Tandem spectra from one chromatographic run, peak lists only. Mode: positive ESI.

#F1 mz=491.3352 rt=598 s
strong (>30%): 491.3361
medium (5-30%): 95.0887 96.0877 150.0544 203.1143 211.0463 220.1318 265.0612 268.0893 323.1766 335.8086 376.3638 379.2109 488.3689

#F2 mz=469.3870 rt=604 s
strong (>30%): 469.3887
medium (5-30%): 81.0705 123.0800
weak (<5%): 83.0839 120.0794 121.0660 123.1175 133.0642 158.0678 165.1737 265.1910 382.3150 451.3802 467.3710

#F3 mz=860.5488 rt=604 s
strong (>30%): 415.1761 471.2390 527.3015 528.3062 581.2402 860.5496
medium (5-30%): 416.1801 472.2415 563.2321 582.2415 619.2913 637.2968 675.3536 731.4125

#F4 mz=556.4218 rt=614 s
strong (>30%): 124.1142 242.1395 274.1652 283.2663 284.2689
medium (5-30%): 87.0456 93.0835 118.0879 125.1176 142.0744 280.2608 356.3195 502.3187 545.0844

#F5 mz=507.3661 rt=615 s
strong (>30%): 395.2416 507.3659
medium (5-30%): 91.0578 119.0512 162.1246 211.0648 218.1191 254.2449 282.2809 308.2374 393.2245 396.2437 489.3228 505.3492

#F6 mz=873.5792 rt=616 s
strong (>30%): 813.5668 873.5815
medium (5-30%): 254.0927 307.1913 321.2855 391.2003 453.2569 519.4857 603.5307 673.4072 712.6813 811.3990 814.5513 871.5174

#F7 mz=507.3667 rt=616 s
strong (>30%): 507.3682
medium (5-30%): 126.0305 133.0870 164.1583 179.2015 193.0491 393.2388 395.2393 396.2497 403.3117 423.3473 505.3522 505.4311 505.4658

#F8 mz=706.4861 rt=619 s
strong (>30%): 646.4639 706.4866
medium (5-30%): 184.0773 228.0859 336.1452 340.2129 346.1867 534.3355 564.4974 594.3610 605.5417 606.5513 647.4681 704.4420

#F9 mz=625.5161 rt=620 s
strong (>30%): 264.2711 622.0287 623.0345
medium (5-30%): 239.0554 243.1422 264.1243 265.2699 415.9725 452.3563 455.2024 475.9970 511.2574 540.0139 622.4645

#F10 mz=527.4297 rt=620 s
strong (>30%): 527.4338
medium (5-30%): 111.0503 135.1152 136.0549 179.0739 179.1431 188.0716 226.0762 231.0770 242.2751 294.2892 316.2214 344.3834 409.3064

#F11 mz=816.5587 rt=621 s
strong (>30%): 184.0757 816.5576
medium (5-30%): 86.0968 117.0964 264.2694 272.1635 380.1689 381.1807 389.2396 447.2898 597.3741 616.6118 813.5434 814.5413

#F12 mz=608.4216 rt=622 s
strong (>30%): 221.0450 239.0568 495.2898 545.3859 605.3983 606.4095 608.4246
medium (5-30%): 125.0254 149.0614 193.0528 225.0773 227.0918 493.2783 496.2964

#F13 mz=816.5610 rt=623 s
strong (>30%): 184.0756 264.2689 816.5622
medium (5-30%): 185.0796 203.1262 325.1351 331.2317 616.5947 644.4144 697.4882 756.5287 796.6580 814.5394 814.6254

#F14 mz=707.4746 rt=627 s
strong (>30%): 705.4521 707.4720
medium (5-30%): 157.1217 171.1021 175.1335 184.0756 221.1983 334.1249 336.1400 340.2096 563.4947 593.3395 595.3505 596.3510

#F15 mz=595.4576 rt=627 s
strong (>30%): 264.1253 310.3134 595.4545
medium (5-30%): 165.1365 192.1366 258.9068 262.1090 265.1299 280.1214 282.1379 313.2041 406.1880 518.3175 593.4080

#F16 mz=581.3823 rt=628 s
strong (>30%): 581.3791
medium (5-30%): 123.1176 159.1319 164.1484 192.1440 225.1119 251.2588 264.1240 299.3098 469.2509 470.2385 470.2636 497.2827 498.2845

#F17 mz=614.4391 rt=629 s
strong (>30%): 614.4403
medium (5-30%): 115.0905 141.1329 155.1548 179.0394 207.0716 222.0681 257.0739 266.3252 283.2739 390.1934 502.3090 503.3153 558.4160

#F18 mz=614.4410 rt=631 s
strong (>30%): 502.3193 614.4374
medium (5-30%): 87.0456 135.0020 146.1046 177.0921 181.0543 197.1921 267.0881 390.1880 391.2207 413.3582 504.3109 597.4515

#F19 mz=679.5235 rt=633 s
strong (>30%): 279.1341 391.2581 392.2596 409.2650 677.4012 679.5257
medium (5-30%): 341.3095 410.2796 465.3344 483.3385 511.2547 521.3903 595.4637 621.4132

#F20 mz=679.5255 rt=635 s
strong (>30%): 335.1989 391.2603 465.3361 677.4078
medium (5-30%): 219.1480 237.0873 251.1412 297.1498 353.2092 392.2650 567.3301 621.4025 622.4123 679.5294

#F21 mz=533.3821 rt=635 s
strong (>30%): 282.2799
medium (5-30%): 220.1680 266.1745 281.2960 299.3110 378.3013 421.2535 533.3818
weak (<5%): 265.1807 283.2822 426.8000 531.3116 531.3802 531.4265

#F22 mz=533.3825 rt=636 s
strong (>30%): 282.2808 299.3052
medium (5-30%): 109.1065 266.1769 281.2947 282.3288 378.3030 421.2575 422.2561 531.3842 533.3793
weak (<5%): 283.1898 445.2686 454.2606

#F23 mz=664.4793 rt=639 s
strong (>30%): 552.3554 553.3568 664.4781
medium (5-30%): 278.1402 334.2036 380.2055 441.2268 465.2840 492.3292 493.3384 508.3591 607.4749 661.4637 662.4695

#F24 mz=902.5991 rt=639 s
strong (>30%): 738.5475 902.5991
medium (5-30%): 177.0901 259.2494 348.7990 367.1385 406.2084 463.2629 582.3419 610.3984 621.2955 784.4997 899.6012 900.5749

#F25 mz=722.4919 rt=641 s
strong (>30%): 264.2722 265.2746 267.0892 285.0971 286.1017 341.1626 577.5206 578.5298 579.5259 719.4763 720.4821 722.4819
medium (5-30%): 184.0768 625.5237

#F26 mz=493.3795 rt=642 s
strong (>30%): 405.3294 406.3288 433.3201 434.3218 452.3318
medium (5-30%): 182.0871 253.0515 336.8046 397.7860 407.3387 436.3458 451.3293 454.3327 493.3790

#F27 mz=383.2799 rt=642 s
strong (>30%): 340.3599
medium (5-30%): 95.0869 102.0993 108.0894 148.0499 242.2658 256.2712 298.3061 324.3143 324.3429 340.3958 341.3637 342.3671 383.2780

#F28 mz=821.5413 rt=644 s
strong (>30%): 283.1185 819.5159 821.5388
medium (5-30%): 173.0984 184.0728 185.0793 219.1744 305.9905 390.1827 633.5674 761.5233 762.5222 817.5744 818.5637

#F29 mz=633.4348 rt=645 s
strong (>30%): 521.3071 633.4326
medium (5-30%): 125.1373 223.0585 239.0678 241.0659 252.7732 262.1792 264.2109 283.1533 410.1914 522.3167 579.4036 585.3878

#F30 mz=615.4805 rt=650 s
strong (>30%): 177.0895 193.1209 241.0716 309.2068 337.2376
medium (5-30%): 195.0630 196.0714 197.0814 198.0831 223.0612 339.2381 469.3495 507.3258 513.4686

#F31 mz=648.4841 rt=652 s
strong (>30%): 264.2719 286.1487 378.2296 406.2230
medium (5-30%): 190.1256 226.1224 229.1294 234.0755 245.1177 304.1555 337.2403 360.2181 379.2304 407.2277

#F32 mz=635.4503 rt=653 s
strong (>30%): 633.4364 635.4524
medium (5-30%): 409.1849 521.3093 522.3156 523.3269 524.3290
weak (<5%): 250.2452 391.1681 410.1893 465.2511 525.3290 579.3787 633.0825

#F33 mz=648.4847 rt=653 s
strong (>30%): 190.1239 245.1224 264.2693 286.1461 304.1546 378.2294 406.2240 648.4834
medium (5-30%): 226.1220 262.2511 322.1686 332.1485 332.2210 350.1593

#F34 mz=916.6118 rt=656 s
strong (>30%): 914.5895 916.6114
medium (5-30%): 131.0746 251.1422 270.1050 314.1783 360.1835 378.1892 553.4081 748.4868 854.5660 912.6451 913.5889 914.3580

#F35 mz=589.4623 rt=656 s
strong (>30%): 587.5499
medium (5-30%): 115.0769 125.0618 231.1044 264.2888 270.1834 305.2403 309.3277 363.1359 367.1743 372.2649 451.2961 459.3083 551.4335

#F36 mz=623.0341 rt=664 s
strong (>30%): 476.0082 477.9818 540.0086 554.3874 558.0117 623.0302
medium (5-30%): 197.0721 252.2712 344.2323 413.9858 456.0258 461.6543 540.1024 619.3779

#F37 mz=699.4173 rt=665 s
strong (>30%): 699.4141
medium (5-30%): 87.0457 121.0989 213.0741 264.2661 282.2860 298.2000 341.1817 603.5267 605.5403 621.0320 622.3766 696.4866 696.9418

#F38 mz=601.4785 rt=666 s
strong (>30%): 319.2248 320.2261 601.4816
medium (5-30%): 86.0139 156.1369 308.1924 321.2346 323.2653 342.2584 476.3857 490.3104 557.3776 588.6276 599.4743

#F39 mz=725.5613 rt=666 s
strong (>30%): 294.1348
medium (5-30%): 99.0428 153.0556 257.1218 266.1404 274.1021 294.1805 295.1339 312.1474 391.2862 477.3245 607.3907 722.5483 723.6635

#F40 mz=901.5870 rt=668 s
strong (>30%): 117.0920 901.5818
medium (5-30%): 87.0457 175.1347 186.1286 187.1324 233.1750 291.2148 299.2641 313.2746 344.2436 417.2393 477.3365 645.3534

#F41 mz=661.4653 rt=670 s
strong (>30%): 661.4649
medium (5-30%): 295.1856 341.2089 343.2240 477.3209 478.3321 489.3158 507.3427 549.3403 551.3978 625.4752 626.4837 658.4985 659.5057

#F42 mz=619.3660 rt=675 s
strong (>30%): 95.0868 264.2722 540.0103 619.3713
medium (5-30%): 90.9781 184.0746 185.9809 268.2911 270.0065 331.9476 519.9977 616.3585 617.5018 617.6620

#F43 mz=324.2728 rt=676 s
strong (>30%): 324.2721
medium (5-30%): 91.0522 99.0155 101.0090 112.0220 113.0250 148.0306 156.0797 182.1005 185.0740 205.0655 210.8848 228.9124 266.2894

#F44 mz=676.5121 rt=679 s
strong (>30%): 99.0803 234.1176 240.2002 432.3147 594.5026 631.4177 633.5088 674.4783 674.4999 674.5150 676.5177
medium (5-30%): 147.1153 352.3195 565.3206

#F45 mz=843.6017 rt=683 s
strong (>30%): 843.6068
medium (5-30%): 87.0456 362.1600 477.3026 535.3374 629.4235 722.5272 723.5043 761.6052 762.6063 783.5840 784.0328 784.5907 839.6093

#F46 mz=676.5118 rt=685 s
strong (>30%): 327.2205 594.5094 674.4885 676.5161
medium (5-30%): 203.1288 258.2141 310.2126 319.2154 429.0067 482.3812 557.4805 562.3489 564.3965 618.5040

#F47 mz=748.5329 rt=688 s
strong (>30%): 666.5311 688.5116 748.5342
medium (5-30%): 320.1512 424.2668 424.3462 554.4059 576.3926 636.4028 667.5425 689.5186 702.3991 744.5406 745.5515

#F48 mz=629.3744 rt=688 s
strong (>30%): 629.3736
medium (5-30%): 117.0966 233.0759 252.2745 265.2657 270.7196 323.2523 333.0430 343.2227 437.4598 492.4595 558.4295 558.4795 572.4681

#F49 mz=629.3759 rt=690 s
strong (>30%): 629.3754
weak (<5%): 73.9529 149.1310 175.1405 241.0024 340.3638 348.3313 365.3556 483.4189 508.3026 513.2264 611.4890 615.7336 626.7724

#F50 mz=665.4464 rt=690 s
strong (>30%): 663.4810
medium (5-30%): 227.0844 241.1845 264.2772 265.1590 439.1929 495.2708 551.3539 602.4623 603.4551 605.4800 607.4110 629.3780 662.4813

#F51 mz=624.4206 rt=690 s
strong (>30%): 495.2673 551.3284 622.0309
medium (5-30%): 264.2691 439.2011 455.9849 495.3286 496.2692 497.2976 540.0096 552.3267 607.3940 608.4131 609.3996

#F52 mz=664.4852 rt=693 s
strong (>30%): 225.0747 233.1788 495.2635 550.3381 551.3490 603.4694 661.4626 662.4741 664.4873
medium (5-30%): 87.0512 147.0093 158.1153 163.0753 383.3106

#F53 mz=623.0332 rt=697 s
strong (>30%): 540.0040 623.0365
medium (5-30%): 121.1011 165.0384 264.2676 265.2668 282.2787 394.9685 413.9754 475.9923 477.9926 479.0041 494.0044 620.3790

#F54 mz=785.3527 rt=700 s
strong (>30%): 184.0757 563.2280
medium (5-30%): 107.0468 146.9867 157.1271 223.1033 239.0958 308.1401 379.2663 415.1799 569.3285 576.4224 649.4122 690.6525

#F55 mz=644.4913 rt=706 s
strong (>30%): 530.3718 608.4185
medium (5-30%): 113.1337 177.0904 177.1159 178.0828 204.1468 229.1438 245.1359 301.0656 337.2376 415.2430 520.3239 576.5042

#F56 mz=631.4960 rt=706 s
strong (>30%): 474.3123 530.3760 586.4432 587.4385
medium (5-30%): 97.0664 125.1015 264.2753 345.2455 346.2430 418.2496 432.0334 475.3157 531.3777 628.4918

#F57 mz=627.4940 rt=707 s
strong (>30%): 345.2388 346.2502 627.4944
medium (5-30%): 141.9039 157.1245 166.1304 327.2290 337.1655 389.2647 457.2952 474.3167 530.3699 586.4379 625.1501

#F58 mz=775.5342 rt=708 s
strong (>30%): 775.5305
medium (5-30%): 157.1237 184.0735 203.1375 221.0851 223.1102 241.1998 265.0681 447.3523 601.4192 605.5178 771.6242 772.6124 773.5772

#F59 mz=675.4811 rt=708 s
strong (>30%): 675.4849
medium (5-30%): 112.1214 153.0574 241.1072 271.2596 307.1187 339.1032 350.8064 394.3369 505.1388 564.3578 602.1995 616.4536 673.5552

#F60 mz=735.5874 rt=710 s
strong (>30%): 184.0736 391.2616
medium (5-30%): 233.1304 279.1345 363.2683 392.2617 409.2708 410.2704 521.3967 522.3984 523.3992 623.4564 651.5282 735.5871

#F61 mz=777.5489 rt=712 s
strong (>30%): 775.5320 777.5513
medium (5-30%): 87.0494 190.1026 200.1228 259.2490 267.0862 336.2246 416.3544 421.9175 593.4796 677.4790 717.5342 721.4615

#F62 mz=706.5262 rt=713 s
strong (>30%): 706.5240
medium (5-30%): 124.0922 125.0840 367.2117 391.3030 462.2482 474.3288 563.5088 594.4058 669.4375 702.5787 703.5289 704.5198 704.6276

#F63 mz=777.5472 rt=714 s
strong (>30%): 775.5305 777.5482
medium (5-30%): 115.0809 193.0849 267.0896 268.0275 268.1062 285.0965 341.1595 507.2576 661.5972 663.4142 665.4196 775.6327

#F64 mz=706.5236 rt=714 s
strong (>30%): 482.2617 706.5256
medium (5-30%): 54.9631 142.1690 302.0634 306.1256 306.1313 474.3176 583.4775 594.3933 645.6173 669.4311 703.5029 704.4283

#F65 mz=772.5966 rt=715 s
strong (>30%): 184.0736 221.0762 239.0892 247.0554 267.0916 285.0996 341.1623 715.5120
medium (5-30%): 195.1058 233.1787 268.0914 283.0821 515.3731 772.6000

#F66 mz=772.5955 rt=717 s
strong (>30%): 184.0751 195.0996 267.0880 285.1005 341.1615 381.1489 663.4169 715.5078
medium (5-30%): 221.0821 264.7703 268.0876 273.9078 313.1711 489.0243

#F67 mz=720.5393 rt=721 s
strong (>30%): 720.5391
medium (5-30%): 278.1405 346.2701 409.7679 436.2701 496.2934 497.2899 548.3915 549.3818 577.5157 578.5124 608.4151 609.4167 610.4153

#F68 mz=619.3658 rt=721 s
strong (>30%): 619.3631
medium (5-30%): 84.0923 100.0063 167.0230 287.9427 289.9329 325.2055 414.0241 505.3470 540.0025 540.0869 573.3517 602.5095 617.5477

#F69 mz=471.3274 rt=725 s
strong (>30%): 471.3292
medium (5-30%): 197.1105 209.1730 283.2663 285.8382 347.1324 352.9938 377.1657 380.7219 427.2573 465.8650 468.3568 469.3058 469.3855

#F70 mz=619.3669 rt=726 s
strong (>30%): 239.1779 353.3001 393.9740 539.9926 573.3665 619.3636
medium (5-30%): 137.1301 264.2697 311.9542 414.9790 456.3675 573.4555 616.9743 617.5839

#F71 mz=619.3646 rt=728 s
strong (>30%): 415.9695 540.0035 619.3710
medium (5-30%): 156.1395 264.3083 300.1979 356.2745 475.4926 475.9851 477.9972 491.2957 502.1454 580.5295 616.5623

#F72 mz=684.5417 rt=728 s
strong (>30%): 239.0570 257.0628
medium (5-30%): 107.0875 113.1002 149.0586 193.0529 207.1070 221.0495 240.0613 241.0729 311.2783 313.1264 425.2498 682.5814

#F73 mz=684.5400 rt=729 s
strong (>30%): 221.0475 239.0566 295.1182 313.1282
medium (5-30%): 99.0546 177.0534 179.0398 193.0491 195.0698 205.1082 240.0594 241.0716 257.0656 296.1162

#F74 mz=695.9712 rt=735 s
strong (>30%): 692.5175 693.5125
medium (5-30%): 145.0924 157.1446 206.1431 222.1186 341.1964 418.3159 482.4443 567.3350 679.4639 680.4417 691.5104 692.6035

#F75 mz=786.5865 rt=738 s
strong (>30%): 786.5848
medium (5-30%): 108.0791 173.1606 184.0755 185.0755 279.0838 281.0953 292.1482 316.1472 331.1843 378.2680 562.3206 782.5696 784.5695

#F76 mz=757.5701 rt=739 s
strong (>30%): 184.0753 757.5724
medium (5-30%): 109.0984 200.1286 246.2927 323.3312 332.7929 359.0152 508.9796 552.4894 646.4325 692.5201 702.5305 753.1663

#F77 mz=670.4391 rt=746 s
strong (>30%): 114.1318 169.0615 198.0861 203.1625 224.0778 239.0617 241.0730 283.2668 384.2937 535.0500 594.9904 606.4738 668.4878 670.4477

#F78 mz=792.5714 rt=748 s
strong (>30%): 789.5394 790.5730 792.5709
medium (5-30%): 203.1397 233.0813 279.3226 297.1087 299.1268 353.1548 406.0105 412.3879 679.4587 788.5663 789.6720

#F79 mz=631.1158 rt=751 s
strong (>30%): 560.5012 561.5063
medium (5-30%): 90.9803 115.0749 252.1232 313.2843 333.1776 518.9980 562.5165 576.4072 627.5504 629.5616 629.6153 631.1216

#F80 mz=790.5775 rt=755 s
strong (>30%): 560.5013 787.5956 788.6021 790.5806
medium (5-30%): 125.0020 133.0875 184.0771 209.1224 279.0955 299.1178 400.2530 561.5038 649.5116 786.5897

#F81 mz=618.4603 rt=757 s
strong (>30%): 560.5002 561.5085 562.5118 616.5831
medium (5-30%): 87.0473 170.1980 237.1138 338.3040 372.0378 476.0680 540.0065 560.5676 573.3585 615.5758

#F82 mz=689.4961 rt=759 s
strong (>30%): 560.5012 689.4893
medium (5-30%): 83.9030 205.1194 233.1755 241.0813 271.1313 323.1980 466.2365 553.4507 561.5051 577.3814 619.3675 687.6062

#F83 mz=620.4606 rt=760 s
strong (>30%): 411.9818 540.0049 560.5029 561.5059 617.4777 618.5002 618.5975
medium (5-30%): 85.1056 269.9452 289.9545 475.9958 541.0043 617.5624 618.4648

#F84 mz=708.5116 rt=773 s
strong (>30%): 495.2701 551.3303 552.3328 607.3917 608.4008 663.4525 664.4556
medium (5-30%): 286.1484 305.1632 322.1686 351.1792 553.3360 665.4617 705.4312

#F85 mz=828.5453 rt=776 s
strong (>30%): 166.0987
medium (5-30%): 114.0684 124.0896 125.0719 165.1124 167.0948 167.1367 168.1060 259.1532 355.0722 429.3406 601.5167 822.1833 825.5222

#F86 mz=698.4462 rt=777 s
strong (>30%): 341.1960 542.9976 551.4141 560.5539 561.5615 607.3704 639.5658 663.4576 664.4565 665.4590 695.4479 696.4042 696.5709 698.4374

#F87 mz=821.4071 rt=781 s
strong (>30%): 685.4362 686.4320
medium (5-30%): 160.1140 163.0958 175.1326 200.1249 302.7105 608.4106 638.6675 639.4966 687.4323 697.0473 721.0137 801.4768

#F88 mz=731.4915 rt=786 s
strong (>30%): 686.4409 687.4425
medium (5-30%): 184.0745 417.2599 685.4402 688.4482 728.4747 729.4666
weak (<5%): 150.1522 184.1236 185.0832 689.4456 690.4540 690.4953

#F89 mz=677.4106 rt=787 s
strong (>30%): 495.2693 551.3308 607.3928 663.4552
medium (5-30%): 439.2037 440.2061 496.2717 552.3334 608.3987 664.4595 677.4082
weak (<5%): 383.1485 495.3712 551.4037

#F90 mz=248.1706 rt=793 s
strong (>30%): 124.0884
medium (5-30%): 89.9893 107.0610 125.0928 148.0876 148.1080 149.1088 158.0978 165.1109 189.1171 192.1002 208.1456 223.1179
weak (<5%): 150.9593

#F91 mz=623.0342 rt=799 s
strong (>30%): 540.0117 558.0200 623.0319
medium (5-30%): 84.0470 168.0243 187.9544 191.8359 292.9131 394.0208 394.9724 395.9883 475.9950 477.9856 540.0967

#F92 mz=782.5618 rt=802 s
strong (>30%): 184.0756
medium (5-30%): 95.0849 98.1101 185.0875 284.2683 338.2796 384.9039 429.3524 457.8818 462.7309 502.3318 578.5188 641.5280 654.8685

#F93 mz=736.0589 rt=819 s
strong (>30%): 644.0107
medium (5-30%): 115.0370 158.9988 185.1686 186.0027 542.0255 551.0968 597.5490 604.2686 609.7490 628.8282 645.0197 646.0018 699.7043

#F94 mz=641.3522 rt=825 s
strong (>30%): 205.9916 244.1381 311.9796 455.8295 467.4593 470.8176 483.3611 499.4844 509.0323 511.7313 526.1446 528.9708 572.4910 591.1085

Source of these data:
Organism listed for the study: Homo sapiens
Acquired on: maXis
Preparation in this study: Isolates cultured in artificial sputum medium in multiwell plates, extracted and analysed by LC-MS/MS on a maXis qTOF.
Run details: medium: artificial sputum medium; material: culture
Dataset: CF Strains ASM Media
